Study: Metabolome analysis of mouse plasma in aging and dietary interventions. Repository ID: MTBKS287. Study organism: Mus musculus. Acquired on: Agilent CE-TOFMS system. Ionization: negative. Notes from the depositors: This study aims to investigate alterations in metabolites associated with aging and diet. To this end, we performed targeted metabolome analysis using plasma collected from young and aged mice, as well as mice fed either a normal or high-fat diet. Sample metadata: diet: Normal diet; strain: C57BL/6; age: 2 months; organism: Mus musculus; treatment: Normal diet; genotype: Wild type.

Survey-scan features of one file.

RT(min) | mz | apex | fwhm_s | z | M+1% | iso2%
18.56 | 121.689 | 1.5e3 | 6 | - | - | -
18.57 | 91.033 | 1.8e3 | 5 | - | - | -
18.58 | 117.959 | 1.5e3 | 3 | - | - | -
18.61 | 65.996 | 1.6e3 | 8 | - | - | -
18.61 | 89.024 | 1.5e3 | 11 | - | - | -
18.61 | 121.727 | 1.4e3 | 6 | - | - | -
18.63 | 120.447 | 4.1e3 | 3 | - | - | -
18.64 | 118.641 | 1.6e3 | 7 | - | - | -
18.66 | 60.166 | 6.9e3 | 27 | - | - | -
18.66 | 106.025 | 2.1e3 | 5 | - | - | -
18.67 | 61.363 | 2.1e3 | 10 | - | - | -
18.67 | 124.039 | 1.8e3 | 11 | - | - | -
18.67 | 118.672 | 1.7e3 | 6 | - | - | -
18.68 | 118.426 | 1.8e3 | 6 | - | - | -
18.68 | 61.701 | 1.7e3 | 5 | - | - | -
18.69 | 60.184 | 6.8e3 | 17 | - | - | -
18.69 | 58.838 | 4.2e3 | 11 | - | - | -
18.70 | 121.246 | 2.2e3 | 5 | - | - | -
18.70 | 118.603 | 1.9e3 | 7 | - | - | -
18.70 | 118.863 | 1.6e3 | 4 | - | - | -
18.70 | 150.043 | 1.5e3 | 5 | - | - | -
18.71 | 120.173 | 7.3e3 | 11 | - | - | -
18.71 | 58.740 | 4.2e3 | 5 | - | - | -
18.71 | 120.920 | 2.6e3 | 4 | - | - | -
18.71 | 61.527 | 1.9e3 | 8 | - | - | -
18.73 | 144.990 | 2.1e3 | 12 | - | - | -
18.74 | 60.138 | 8.5e3 | 6 | - | - | -
18.74 | 92.313 | 3.5e3 | 7 | - | - | -
18.75 | 61.090 | 3.1e3 | 24 | - | - | -
18.77 | 92.481 | 2.5e3 | 9 | - | - | -
18.77 | 121.355 | 2.0e3 | 9 | - | - | -
18.77 | 150.048 | 1.4e3 | 10 | - | - | -
18.78 | 60.265 | 5.8e3 | 13 | - | - | -
18.78 | 120.984 | 2.4e3 | 5 | - | - | -
18.79 | 120.409 | 4.2e3 | 5 | - | - | -
18.79 | 144.995 | 2.0e3 | 38 | - | - | -
18.80 | 120.690 | 3.1e3 | 9 | - | - | -
18.80 | 121.547 | 1.6e3 | 10 | - | - | -
18.81 | 58.937 | 4.5e3 | 5 | - | - | -
18.81 | 60.827 | 2.8e3 | 6 | - | - | -
18.83 | 60.238 | 5.8e3 | 5 | - | - | -
18.83 | 118.375 | 1.8e3 | 4 | - | - | -
18.83 | 154.999 | 1.6e3 | 7 | - | - | -
18.83 | 62.085 | 1.4e3 | 9 | - | - | -
18.84 | 60.283 | 5.6e3 | 5 | - | - | -
18.84 | 89.024 | 1.5e3 | 8 | - | - | -
18.85 | 92.520 | 2.0e3 | 7 | - | - | -
18.88 | 60.184 | 6.9e3 | 15 | - | - | -
18.89 | 94.991 | 1.7e3 | 40 | - | - | -
18.89 | 61.732 | 1.5e3 | 6 | - | - | -
18.90 | 58.652 | 4.1e3 | 6 | - | - | -
18.90 | 91.035 | 1.9e3 | 14 | - | - | -
18.91 | 121.336 | 2.0e3 | 7 | - | - | -
18.94 | 119.930 | 6.8e3 | 11 | - | - | -
18.95 | 60.229 | 6.1e3 | 4 | - | - | -
18.96 | 92.162 | 9.8e3 | 14 | - | - | -
18.97 | 60.383 | 4.8e3 | 9 | - | - | -
18.97 | 60.881 | 2.7e3 | 11 | - | - | -
18.98 | 60.727 | 3.1e3 | 5 | - | - | -
18.99 | 60.166 | 6.7e3 | 5 | - | - | -
18.99 | 60.631 | 3.5e3 | 5 | - | - | -
18.99 | 120.747 | 2.9e3 | 5 | - | - | -
18.99 | 66.001 | 1.4e3 | 33 | - | - | -
19.00 | 121.176 | 2.3e3 | 4 | - | - | -
19.00 | 58.501 | 2.2e3 | 12 | - | - | -
19.01 | 194.984 | 2.3e3 | 14 | - | - | -
19.01 | 106.017 | 1.7e3 | 5 | - | - | -
19.01 | 121.676 | 1.6e3 | 6 | - | - | -
19.05 | 120.249 | 5.5e3 | 7 | - | - | -
19.05 | 118.305 | 1.9e3 | 5 | - | - | -
19.05 | 118.590 | 1.8e3 | 9 | - | - | -
19.05 | 92.649 | 1.5e3 | 5 | - | - | -
19.06 | 119.885 | 7.3e3 | 6 | - | - | -
19.07 | 58.941 | 4.9e3 | 14 | - | - | -
19.07 | 120.383 | 4.4e3 | 5 | - | - | -
19.07 | 60.645 | 3.4e3 | 7 | - | - | -
19.08 | 120.173 | 7.3e3 | 15 | - | - | -
19.08 | 120.210 | 6.4e3 | 9 | - | - | -
19.08 | 60.247 | 5.9e3 | 7 | - | - | -
19.08 | 120.434 | 4.1e3 | 9 | - | - | -
19.08 | 92.314 | 3.3e3 | 9 | - | - | -
19.08 | 144.995 | 2.2e3 | 12 | - | - | -
19.08 | 121.753 | 1.6e3 | 5 | - | - | -
19.09 | 61.144 | 2.5e3 | 5 | - | - | -
19.09 | 120.990 | 2.4e3 | 6 | - | - | -
19.10 | 144.991 | 1.9e3 | 11 | - | - | -
19.10 | 61.490 | 1.8e3 | 8 | - | - | -
19.10 | 682.031 | 1.5e3 | 8 | - | - | -
19.11 | 60.527 | 3.9e3 | 7 | - | - | -
19.13 | 61.792 | 1.6e3 | 5 | - | - | -
19.14 | 60.247 | 5.9e3 | 7 | - | - | -
19.14 | 194.989 | 2.3e3 | 21 | - | - | -
19.14 | 150.043 | 1.5e3 | 19 | - | - | -
19.15 | 59.914 | 7.9e3 | 6 | - | - | -
19.15 | 59.941 | 7.6e3 | 7 | - | - | -
19.15 | 61.390 | 1.8e3 | 6 | - | - | -
19.16 | 60.121 | 8.7e3 | 9 | - | - | -
19.16 | 60.184 | 6.7e3 | 16 | - | - | -
19.16 | 60.383 | 4.4e3 | 6 | - | - | -
19.16 | 60.428 | 4.3e3 | 4 | - | - | -
19.16 | 60.604 | 3.5e3 | 5 | - | - | -
19.16 | 61.354 | 1.9e3 | 4 | - | - | -
19.16 | 118.110 | 1.9e3 | 5 | - | - | -
19.16 | 121.394 | 1.8e3 | 7 | - | - | -
19.17 | 137.043 | 1.7e3 | 4 | - | - | -
19.17 | 62.085 | 1.4e3 | 9 | - | - | -
19.19 | 60.148 | 7.2e3 | 9 | - | - | -
19.19 | 60.514 | 3.9e3 | 5 | - | - | -
19.19 | 121.650 | 1.6e3 | 8 | - | - | -
19.20 | 61.113 | 2.8e3 | 7 | - | - | -
19.23 | 58.937 | 4.8e3 | 13 | - | - | -
19.24 | 58.941 | 4.5e3 | 7 | - | - | -
19.24 | 58.696 | 4.1e3 | 5 | - | - | -
19.25 | 120.191 | 7.2e3 | 3 | - | - | -
19.25 | 60.166 | 7.0e3 | 15 | - | - | -
19.25 | 60.356 | 5.0e3 | 7 | - | - | -
19.25 | 121.143 | 2.8e3 | 5 | - | - | -
19.25 | 194.984 | 2.2e3 | 9 | - | - | -
19.25 | 61.267 | 2.2e3 | 7 | - | - | -
19.25 | 92.616 | 1.6e3 | 8 | - | - | -
19.26 | 120.945 | 2.4e3 | 3 | - | - | -
19.26 | 89.024 | 1.5e3 | 29 | - | - | -
19.27 | 59.869 | 8.5e3 | 8 | - | - | -
19.27 | 60.473 | 4.1e3 | 6 | - | - | -
19.28 | 60.727 | 3.2e3 | 4 | - | - | -
19.28 | 91.038 | 2.5e3 | 7 | - | - | -
19.29 | 60.604 | 3.6e3 | 5 | - | - | -
19.29 | 92.336 | 3.1e3 | 9 | - | - | -
19.29 | 118.249 | 2.1e3 | 4 | - | - | -
19.29 | 121.766 | 1.4e3 | 5 | - | - | -
19.29 | 425.077 | 1.4e3 | 11 | - | - | -
19.30 | 92.425 | 2.5e3 | 5 | - | - | -
19.30 | 121.272 | 2.1e3 | 5 | - | - | -
19.30 | 92.509 | 2.0e3 | 6 | - | - | -
19.30 | 92.560 | 1.8e3 | 8 | - | - | -
19.32 | 58.762 | 4.1e3 | 5 | - | - | -
19.32 | 65.997 | 1.4e3 | 17 | - | - | -
19.32 | 61.820 | 1.4e3 | 5 | - | - | -
19.33 | 60.374 | 4.8e3 | 7 | - | - | -
19.34 | 118.793 | 1.6e3 | 7 | - | - | -
19.35 | 61.190 | 2.3e3 | 4 | - | - | -
19.36 | 119.834 | 8.4e3 | 7 | - | - | -
19.36 | 118.236 | 1.9e3 | 5 | - | - | -
19.37 | 60.121 | 8.9e3 | 3 | - | - | -
19.38 | 124.035 | 2.0e3 | 5 | - | - | -
19.38 | 106.021 | 1.7e3 | 9 | - | - | -
19.40 | 60.913 | 2.5e3 | 4 | - | - | -
19.40 | 118.104 | 1.9e3 | 9 | - | - | -
19.40 | 123.990 | 1.7e3 | 17 | - | - | -
19.40 | 682.021 | 1.5e3 | 16 | - | - | -
19.40 | 666.025 | 1.5e3 | 3 | - | - | -
19.42 | 92.190 | 4.8e3 | 7 | - | - | -
19.42 | 61.217 | 2.3e3 | 6 | - | - | -
19.42 | 61.345 | 2.0e3 | 9 | - | - | -
19.42 | 61.728 | 1.5e3 | 4 | - | - | -
19.43 | 120.619 | 3.4e3 | 4 | - | - | -
19.43 | 61.609 | 1.7e3 | 14 | - | - | -
19.45 | 60.519 | 3.9e3 | 7 | - | - | -
19.45 | 120.868 | 2.7e3 | 7 | - | - | -
19.46 | 60.211 | 6.2e3 | 4 | - | - | -
19.46 | 62.024 | 2.4e3 | 7 | - | - | -
19.47 | 58.767 | 4.2e3 | 6 | - | - | -
19.47 | 60.940 | 2.7e3 | 5 | - | - | -
19.47 | 60.963 | 2.5e3 | 8 | - | - | -
19.47 | 236.074 | 1.6e3 | 16 | - | - | -
19.47 | 77.022 | 1.4e3 | 14 | - | - | -
19.48 | 60.450 | 4.2e3 | 7 | - | - | -
19.48 | 106.025 | 1.8e3 | 7 | - | - | -
19.50 | 59.859 | 8.7e3 | 5 | - | - | -
19.52 | 60.600 | 3.6e3 | 7 | - | - | -
19.52 | 121.291 | 2.2e3 | 7 | - | - | -
19.52 | 118.666 | 1.7e3 | 5 | - | - | -
19.53 | 58.749 | 4.2e3 | 9 | - | - | -
19.53 | 61.409 | 2.0e3 | 7 | - | - | -
19.53 | 118.818 | 1.6e3 | 11 | - | - | -
19.54 | 106.021 | 1.7e3 | 6 | - | - | -
19.54 | 66.001 | 1.5e3 | 13 | - | - | -
19.55 | 120.817 | 2.6e3 | 5 | - | - | -
19.55 | 144.995 | 2.2e3 | 69 | - | - | -
19.56 | 120.472 | 4.0e3 | 5 | - | - | -
19.56 | 60.541 | 3.9e3 | 5 | - | - | -
19.57 | 58.909 | 4.1e3 | 6 | - | - | -
19.58 | 61.190 | 2.3e3 | 5 | - | - | -
19.59 | 60.419 | 4.5e3 | 6 | - | - | -
19.59 | 61.090 | 3.1e3 | 7 | - | - | -
19.60 | 58.704 | 4.0e3 | 3 | - | - | -
19.60 | 92.391 | 2.8e3 | 8 | - | - | -
19.60 | 106.025 | 2.0e3 | 9 | - | - | -
19.60 | 118.122 | 2.0e3 | 7 | - | - | -
19.62 | 61.842 | 1.4e3 | 9 | - | - | -
19.63 | 61.326 | 2.3e3 | 7 | - | - | -
19.63 | 61.774 | 1.5e3 | 6 | - | - | -
19.64 | 118.072 | 1.9e3 | 6 | - | - | -
19.65 | 77.996 | 4.1e3 | 23 | - | - | -
19.65 | 121.393 | 1.8e3 | 5 | - | - | -
19.66 | 60.881 | 2.8e3 | 6 | - | - | -
19.66 | 92.425 | 2.8e3 | 13 | - | - | -
19.66 | 118.933 | 1.7e3 | 5 | - | - | -
19.67 | 60.184 | 6.7e3 | 29 | - | - | -
19.67 | 120.485 | 4.0e3 | 6 | - | - | -
